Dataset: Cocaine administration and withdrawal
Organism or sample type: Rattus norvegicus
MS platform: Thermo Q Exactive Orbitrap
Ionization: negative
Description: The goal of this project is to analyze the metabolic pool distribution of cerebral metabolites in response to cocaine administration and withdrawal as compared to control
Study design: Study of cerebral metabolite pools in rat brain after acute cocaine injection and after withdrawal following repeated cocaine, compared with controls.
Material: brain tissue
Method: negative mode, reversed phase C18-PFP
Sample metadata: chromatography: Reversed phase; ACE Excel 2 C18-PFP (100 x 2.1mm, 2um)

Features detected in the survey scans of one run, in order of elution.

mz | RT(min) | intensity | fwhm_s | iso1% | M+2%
521.9 | 1.38 | 7.2e4 | 2 | 23 | 7
194.1 | 1.38 | 5.0e4 | 2 | 20 | -
438.0 | 1.39 | 5.5e4 | 2 | 19 | 15
243.0 | 1.39 | 1.1e6 | 2 | 12 | 2
486.9 | 1.39 | 7.9e5 | 2 | 17 | 5
133.0 | 1.39 | 7.4e5 | 2 | 9 | -
111.0 | 1.39 | 6.8e5 | 2 | - | -
377.0 | 1.39 | 6.7e4 | 2 | 16 | 7
130.0 | 1.40 | 4.8e5 | 2 | 8 | -
393.1 | 1.40 | 1.1e5 | 2 | 11 | 7
281.1 | 1.40 | 5.0e4 | 2 | - | -
374.0 | 1.40 | 4.8e4 | 2 | 17 | -
462.0 | 1.41 | 8.0e4 | 2 | 24 | 10
218.1 | 1.43 | 1.2e6 | 2 | 10 | -
437.0 | 1.43 | 2.7e5 | 2 | 20 | 4
476.1 | 1.43 | 5.2e4 | 2 | 21 | 5
257.1 | 1.44 | 8.5e4 | 2 | 14 | -
232.0 | 1.44 | 7.8e4 | 2 | 13 | 5
204.1 | 1.45 | 6.0e4 | 2 | 14 | 12
384.2 | 1.46 | 6.6e4 | 2 | 19 | -
247.1 | 1.46 | 1.2e5 | 2 | 12 | 6
243.1 | 1.47 | 5.2e4 | 2 | 18 | 5
443.2 | 1.49 | 2.2e5 | 2 | 28 | 10
283.1 | 1.49 | 2.0e5 | 2 | 12 | 7
314.1 | 1.49 | 6.1e4 | 2 | 15 | 5
405.2 | 1.53 | 3.5e5 | 2 | 16 | 4
673.1 | 1.53 | 1.6e5 | 2 | 27 | -
267.1 | 1.54 | 3.3e6 | 2 | 13 | 2
535.0 | 1.54 | 6.1e5 | 2 | 21 | 5
802.9 | 1.54 | 3.4e5 | 2 | 35 | 11
275.1 | 1.54 | 2.2e5 | 2 | 12 | 3
802.2 | 1.54 | 7.3e4 | 1 | - | -
135.0 | 1.54 | 5.0e4 | 2 | 5 | -
429.1 | 1.56 | 1.2e5 | 3 | 17 | 6
697.0 | 1.56 | 7.0e4 | 2 | 30 | 8
283.1 | 1.56 | 1.4e5 | 4 | - | -
380.2 | 1.57 | 1.8e5 | 2 | 19 | 5
842.2 | 1.57 | 6.2e4 | 3 | - | -
282.1 | 1.58 | 7.9e5 | 2 | - | -
565.1 | 1.58 | 7.7e4 | 2 | 27 | -
848.0 | 1.58 | 6.0e4 | 1 | 47 | 26
259.2 | 1.58 | 5.6e4 | 2 | 11 | -
284.1 | 1.58 | 5.3e4 | 2 | 17 | 5
412.1 | 1.59 | 8.2e4 | 2 | 25 | 9
203.0 | 1.59 | 8.1e4 | 2 | 24 | 8
251.1 | 1.62 | 5.3e4 | 2 | 14 | -
157.1 | 1.65 | 7.1e4 | 2 | 7 | -
437.2 | 1.66 | 4.8e4 | 2 | 19 | 6
176.0 | 1.66 | 4.9e4 | 3 | - | -
160.0 | 1.67 | 4.6e4 | 2 | - | -
395.1 | 1.68 | 5.0e4 | 2 | 20 | 10
369.2 | 1.69 | 7.6e4 | 2 | 19 | -
238.1 | 1.70 | 6.1e4 | 2 | 24 | 5
416.2 | 1.74 | 8.4e4 | 2 | 21 | 11
267.1 | 1.75 | 1.1e5 | 2 | 14 | 7
279.1 | 1.75 | 7.1e4 | 3 | 23 | -
426.2 | 1.76 | 6.0e4 | 2 | 17 | 9
369.2 | 1.77 | 7.2e4 | 2 | 34 | 8
292.1 | 1.78 | 5.3e5 | 2 | 13 | 2
585.0 | 1.78 | 5.0e5 | 2 | 23 | 6
202.1 | 1.78 | 5.0e4 | 2 | 13 | 3
584.4 | 1.79 | 7.1e4 | 3 | - | -
395.1 | 1.80 | 1.1e5 | 1 | 19 | 8
233.0 | 1.82 | 7.8e5 | 2 | 9 | 6
296.1 | 1.83 | 8.0e4 | 2 | 15 | 5
827.9 | 1.84 | 4.5e4 | 2 | - | -
810.3 | 1.85 | 7.1e4 | 3 | - | -
352.0 | 1.86 | 6.1e4 | 2 | 25 | 10
272.0 | 1.86 | 4.9e4 | 2 | 9 | -
411.2 | 1.87 | 5.7e4 | 2 | 20 | -
453.2 | 1.88 | 9.5e4 | 2 | 24 | 5
172.1 | 1.90 | 9.0e5 | 2 | 11 | 1
171.3 | 1.90 | 1.0e5 | 2 | - | -
549.1 | 1.92 | 4.6e4 | 2 | 32 | -
164.0 | 1.93 | 7.5e5 | 2 | 11 | 1
368.2 | 1.93 | 6.3e4 | 2 | - | -
274.1 | 1.94 | 4.0e5 | 2 | 12 | 6
217.0 | 1.95 | 1.3e5 | 2 | 10 | 8
680.2 | 2.00 | 5.7e4 | 2 | 33 | 11
345.1 | 2.00 | 1.2e5 | 2 | 15 | 6
313.1 | 2.03 | 7.1e4 | 2 | 16 | 9
258.1 | 2.04 | 2.8e5 | 2 | 14 | 6
235.1 | 2.04 | 7.0e4 | 2 | 11 | -
518.2 | 2.05 | 3.6e5 | 2 | 26 | 5
777.1 | 2.05 | 9.0e4 | 2 | 38 | 15
309.2 | 2.08 | 5.5e4 | 2 | 24 | -
188.0 | 2.10 | 3.0e5 | 2 | 11 | 2
326.1 | 2.10 | 1.8e5 | 3 | 14 | 5
514.9 | 2.10 | 7.4e4 | 2 | 24 | 6
144.0 | 2.10 | 5.4e4 | 2 | 13 | -
363.1 | 2.10 | 1.5e5 | 2 | 16 | -
518.2 | 2.13 | 5.4e4 | 2 | 27 | -
356.1 | 2.13 | 1.2e6 | 2 | 18 | 3
712.9 | 2.13 | 3.2e5 | 2 | 44 | 13
353.2 | 2.13 | 1.1e5 | 2 | 16 | -
727.0 | 2.13 | 7.5e4 | 3 | 36 | 16
712.2 | 2.13 | 6.2e4 | 3 | - | -
564.8 | 2.14 | 4.3e5 | 2 | 28 | 8
722.0 | 2.14 | 1.1e5 | 2 | 38 | -
648.4 | 2.14 | 9.1e4 | 2 | 55 | -
